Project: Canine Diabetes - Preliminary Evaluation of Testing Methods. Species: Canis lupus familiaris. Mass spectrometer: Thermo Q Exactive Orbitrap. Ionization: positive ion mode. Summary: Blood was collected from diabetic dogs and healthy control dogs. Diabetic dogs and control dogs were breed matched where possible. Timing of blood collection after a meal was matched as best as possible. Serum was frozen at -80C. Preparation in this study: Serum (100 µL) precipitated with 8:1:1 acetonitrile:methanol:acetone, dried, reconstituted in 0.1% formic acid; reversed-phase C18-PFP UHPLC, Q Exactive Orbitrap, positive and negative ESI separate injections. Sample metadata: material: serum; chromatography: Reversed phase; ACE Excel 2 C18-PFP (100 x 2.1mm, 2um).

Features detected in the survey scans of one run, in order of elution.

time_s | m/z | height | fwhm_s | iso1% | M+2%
884 | 380.3360 | 4.6e5 | 2 | - | -
884 | 228.2316 | 2.7e5 | 3 | 17 | -
884 | 363.3092 | 1.7e5 | 2 | 20 | -
884 | 90.5258 | 5.3e5 | 22 | - | -
884 | 89.0081 | 5.0e5 | 5 | - | -
884 | 109.0225 | 4.1e5 | 2 | - | -
884 | 92.5031 | 2.8e5 | 6 | - | -
885 | 109.0225 | 4.2e5 | 1 | - | -
886 | 438.3780 | 7.9e5 | 8 | 28 | 5
886 | 443.3333 | 3.5e5 | 6 | - | -
886 | 91.0084 | 3.1e5 | 8 | - | -
886 | 111.0508 | 2.8e5 | 40 | - | -
886 | 81.5204 | 4.4e5 | 7 | - | -
886 | 89.0081 | 5.2e5 | 3 | - | -
887 | 109.0225 | 4.3e5 | 2 | - | -
887 | 89.5066 | 7.2e5 | 1 | - | -
888 | 87.0916 | 1.7e5 | 2 | - | -
888 | 70.9910 | 1.6e5 | 2 | - | -
888 | 256.2991 | 3.2e5 | 9 | - | -
889 | 336.3094 | 6.6e5 | 2 | 20 | -
889 | 463.1296 | 6.4e5 | 2 | 44 | 24
889 | 480.1563 | 5.3e5 | 2 | 47 | 29
889 | 485.1117 | 3.5e5 | 3 | 44 | 25
889 | 319.2834 | 3.3e5 | 2 | 18 | -
889 | 190.0709 | 1.7e5 | 3 | - | -
889 | 445.1190 | 5.7e5 | 2 | 46 | 28
889 | 341.2653 | 3.6e5 | 2 | - | -
889 | 223.0626 | 1.9e5 | 2 | - | -
890 | 109.0225 | 4.1e5 | 3 | - | -
890 | 70.9910 | 1.7e5 | 3 | - | -
890 | 81.5204 | 3.9e5 | 8 | - | -
890 | 89.5066 | 6.7e5 | 2 | - | -
890 | 399.3071 | 5.5e5 | 4 | 23 | -
890 | 89.0081 | 5.2e5 | 4 | - | -
890 | 110.9901 | 2.8e5 | 10 | - | -
891 | 91.0084 | 3.3e5 | 5 | - | -
891 | 92.5032 | 2.9e5 | 7 | - | -
891 | 394.3518 | 1.2e6 | 6 | 24 | 4
891 | 286.3097 | 4.1e5 | 4 | 23 | -
891 | 377.3250 | 4.0e5 | 6 | 22 | -
892 | 91.0083 | 2.8e5 | 1 | - | -
892 | 128.0817 | 2.3e5 | 8 | - | -
892 | 87.0553 | 2.1e5 | 6 | - | -
893 | 89.5066 | 6.5e5 | 3 | - | -
893 | 424.3408 | 1.8e5 | 4 | - | -
894 | 103.0864 | 6.5e5 | 4 | - | -
894 | 91.0083 | 3.1e5 | 2 | - | -
895 | 74.0600 | 4.0e5 | 36 | - | -
895 | 275.2573 | 2.1e5 | 2 | 20 | -
895 | 87.0916 | 1.6e5 | 2 | - | -
895 | 92.5031 | 2.9e5 | 7 | - | -
895 | 350.3254 | 9.8e5 | 7 | 23 | -
895 | 355.2807 | 6.3e5 | 5 | 22 | -
895 | 333.2987 | 3.9e5 | 7 | 28 | -
895 | 352.3560 | 1.6e5 | 11 | - | -
895 | 151.0968 | 1.5e5 | 10 | - | -
896 | 109.0224 | 4.4e5 | 19 | - | -
896 | 91.0083 | 3.1e5 | 3 | - | -
896 | 110.9882 | 2.7e5 | 5 | - | -
897 | 89.5066 | 6.4e5 | 2 | - | -
897 | 113.0706 | 6.4e5 | 2 | - | -
897 | 71.0852 | 2.1e5 | 1 | - | -
897 | 304.2982 | 2.7e5 | 3 | 26 | -
897 | 574.5755 | 1.8e5 | 4 | 47 | -
897 | 70.9910 | 1.8e5 | 8 | - | -
897 | 71.0853 | 3.6e5 | 3 | - | -
897 | 922.8577 | 1.7e5 | 7 | 66 | -
898 | 277.1692 | 7.2e5 | 3 | 20 | -
898 | 299.2561 | 2.1e5 | 2 | - | -
898 | 84.0575 | 2.4e5 | 6 | - | -
898 | 120.0253 | 8.7e5 | 8 | - | -
898 | 81.5204 | 2.9e5 | 3 | - | -
898 | 245.2944 | 1.9e5 | 5 | - | -
898 | 111.5187 | 8.5e5 | 13 | - | -
898 | 113.0707 | 7.0e5 | 1 | - | -
898 | 81.0447 | 3.7e5 | 5 | - | -
898 | 87.0553 | 2.3e5 | 2 | - | -
899 | 110.0231 | 3.2e5 | 7 | - | -
899 | 121.0231 | 4.2e5 | 7 | - | -
899 | 111.0385 | 6.8e5 | 7 | - | -
899 | 89.0081 | 5.3e5 | 8 | - | -
899 | 758.5676 | 3.1e5 | 162 | - | -
900 | 87.0915 | 1.6e5 | 1 | - | -
900 | 89.0081 | 4.9e5 | 4 | - | -
901 | 91.0083 | 3.0e5 | 3 | - | -
901 | 81.5204 | 2.6e5 | 2 | - | -
901 | 108.5176 | 2.4e5 | 12 | - | -
902 | 110.9876 | 2.3e5 | 5 | - | -
902 | 111.1164 | 2.6e5 | 2 | - | -
902 | 199.1686 | 4.2e5 | 2 | - | -
902 | 92.5031 | 2.9e5 | 10 | - | -
902 | 81.5204 | 2.9e5 | 2 | - | -
903 | 89.5066 | 5.7e5 | 3 | - | -
903 | 70.9910 | 1.8e5 | 8 | - | -
903 | 91.0083 | 3.4e5 | 2 | - | -
904 | 110.9896 | 2.7e5 | 10 | - | -
904 | 89.5066 | 5.8e5 | 11 | - | -
905 | 89.0081 | 4.9e5 | 5 | - | -
906 | 90.5258 | 3.3e5 | 49 | - | -
906 | 81.5204 | 2.8e5 | 2 | - | -
